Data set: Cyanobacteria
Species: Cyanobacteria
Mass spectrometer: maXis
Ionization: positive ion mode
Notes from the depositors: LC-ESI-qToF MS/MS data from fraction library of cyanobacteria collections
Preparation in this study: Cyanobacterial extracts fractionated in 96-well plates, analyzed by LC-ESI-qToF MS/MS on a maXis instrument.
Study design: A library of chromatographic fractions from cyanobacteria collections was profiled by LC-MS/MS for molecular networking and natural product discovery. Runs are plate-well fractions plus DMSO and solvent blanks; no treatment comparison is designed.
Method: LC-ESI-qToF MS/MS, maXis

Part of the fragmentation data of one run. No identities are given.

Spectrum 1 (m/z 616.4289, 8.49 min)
131.0894 | 6
199.1114 | 6
248.1244 | 6
297.1952 | 7
301.1317 | 6
321.2459 | 7
347.2563 | 8
348.2508 | 9
377.2431 | 6
385.1350 | 6
391.2935 | 10
392.2972 | 10
403.3232 | 11
429.3138 | 6
477.3749 | 9
567.3163 | 7
580.3315 | 6
582.8610 | 6
604.9335 | 6
613.3372 | 7
613.4653 | 9
616.4293 | 100

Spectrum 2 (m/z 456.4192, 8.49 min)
96.0286 | 11
149.0963 | 10
149.1133 | 9
175.1541 | 9
176.1075 | 13
178.1229 | 56
178.1485 | 9
179.1272 | 16
197.1365 | 10
231.1473 | 12
242.0975 | 9
264.1465 | 13
288.1488 | 11
288.9297 | 10
296.9105 | 10
347.2598 | 11
357.2404 | 9
420.2568 | 10
428.2547 | 9
453.3698 | 15
454.2988 | 15
456.4198 | 100

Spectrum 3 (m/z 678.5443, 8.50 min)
128.9517 | 5
147.0788 | 5
165.0909 | 5
186.1363 | 5
203.1278 | 7
233.0818 | 6
242.9778 | 6
335.1650 | 6
335.2561 | 6
338.8003 | 5
347.2555 | 100
348.2567 | 23
354.2727 | 7
365.2560 | 5
392.9034 | 6
403.2794 | 7
478.9305 | 5
483.3485 | 6
675.4090 | 5
675.4655 | 9
676.3926 | 6
676.7615 | 6

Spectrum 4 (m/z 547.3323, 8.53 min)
152.1151 | 10
156.1475 | 7
163.1480 | 10
165.0602 | 10
165.1011 | 10
185.0815 | 8
226.9514 | 8
243.1204 | 8
287.2878 | 10
361.1897 | 8
363.1593 | 7
376.2193 | 8
377.2198 | 7
393.1558 | 8
449.4034 | 8
470.7553 | 12
520.3252 | 8
528.4858 | 13
544.3814 | 8
545.3105 | 8
545.3868 | 8
547.3289 | 100

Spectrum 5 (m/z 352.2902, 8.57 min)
157.0842 | 33
159.1138 | 27
171.1423 | 30
175.8029 | 34
179.1862 | 39
186.1501 | 44
197.2317 | 31
205.1584 | 27
205.1983 | 27
213.1802 | 28
227.2067 | 31
259.7982 | 29
266.1465 | 27
275.2691 | 30
310.1662 | 30
311.1449 | 25
311.2927 | 27
331.2093 | 25
333.2869 | 26
349.2287 | 39
350.1804 | 27
352.2934 | 100

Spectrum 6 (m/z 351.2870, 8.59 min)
93.0714 | 3
101.0421 | 3
195.0653 | 2
195.1709 | 2
198.1153 | 3
211.1994 | 2
227.0569 | 2
227.2041 | 2
267.1693 | 2
276.2928 | 3
291.1730 | 2
311.2975 | 5
313.1991 | 3
317.2894 | 2
329.1865 | 3
332.2630 | 2
333.2759 | 10
334.2862 | 3
348.2517 | 5
349.1832 | 18
349.2634 | 6
351.2872 | 100

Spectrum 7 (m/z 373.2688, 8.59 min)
77.9330 | 3
111.9781 | 3
121.0880 | 3
132.0983 | 4
176.0848 | 3
182.1120 | 3
189.1265 | 4
193.1243 | 3
195.0653 | 3
230.2067 | 3
243.1169 | 3
265.2404 | 3
293.1775 | 4
303.9713 | 3
304.0719 | 3
330.2779 | 3
332.3174 | 3
333.3176 | 3
343.3094 | 3
371.1850 | 3
371.7002 | 3
373.2692 | 100

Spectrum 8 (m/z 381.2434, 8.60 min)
95.0867 | 5
159.1207 | 6
174.1542 | 5
193.1243 | 5
215.1834 | 4
217.1879 | 5
239.2318 | 6
293.1494 | 5
294.0941 | 4
295.1258 | 5
296.2003 | 5
301.2086 | 4
313.2115 | 5
320.2940 | 14
323.2625 | 8
338.0856 | 5
343.7373 | 7
349.2387 | 4
361.2926 | 4
379.1996 | 7
379.2868 | 9
381.2435 | 100

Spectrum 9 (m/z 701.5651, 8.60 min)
100.0741 | 6
107.0856 | 8
137.1017 | 8
144.0649 | 7
165.0727 | 8
183.1206 | 7
323.6741 | 6
363.1586 | 6
370.7436 | 7
373.2697 | 100
374.2690 | 35
375.2900 | 7
381.2424 | 6
418.1939 | 7
532.2867 | 10
593.6046 | 7
629.3405 | 7
686.4476 | 6
698.3911 | 8
698.4529 | 11
699.4207 | 11
699.5311 | 6

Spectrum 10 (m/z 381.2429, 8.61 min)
67.9622 | 6
129.0708 | 6
133.1063 | 7
143.0844 | 7
151.0387 | 7
154.0869 | 5
158.1026 | 7
159.1144 | 10
221.0762 | 5
258.1023 | 7
271.2143 | 6
284.2886 | 8
299.1629 | 6
309.2466 | 7
313.2087 | 7
315.7306 | 9
320.2945 | 8
328.2654 | 7
368.6702 | 6
379.2828 | 6
379.3392 | 5
381.2428 | 100

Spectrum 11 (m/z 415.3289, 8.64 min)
117.0682 | 4
119.1402 | 5
161.1305 | 4
169.0366 | 5
171.1209 | 4
185.1338 | 4
189.1265 | 4
192.1216 | 4
199.1026 | 4
215.1163 | 4
217.1997 | 3
247.1240 | 4
247.1638 | 12
281.9086 | 4
295.1988 | 5
331.7408 | 4
347.2606 | 4
397.2670 | 6
412.8429 | 4
413.3206 | 6
413.3876 | 4
415.3288 | 100

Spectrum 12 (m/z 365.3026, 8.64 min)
95.0906 | 7
105.0645 | 7
111.1205 | 6
145.1012 | 9
157.1014 | 8
173.1367 | 8
183.1179 | 8
190.2229 | 6
205.2147 | 8
233.0327 | 6
239.1733 | 6
253.2106 | 9
275.1130 | 6
297.0847 | 8
297.2281 | 7
350.2623 | 9
358.7648 | 8
362.8894 | 9
363.1701 | 10
363.2486 | 13
363.2857 | 9
365.3037 | 100
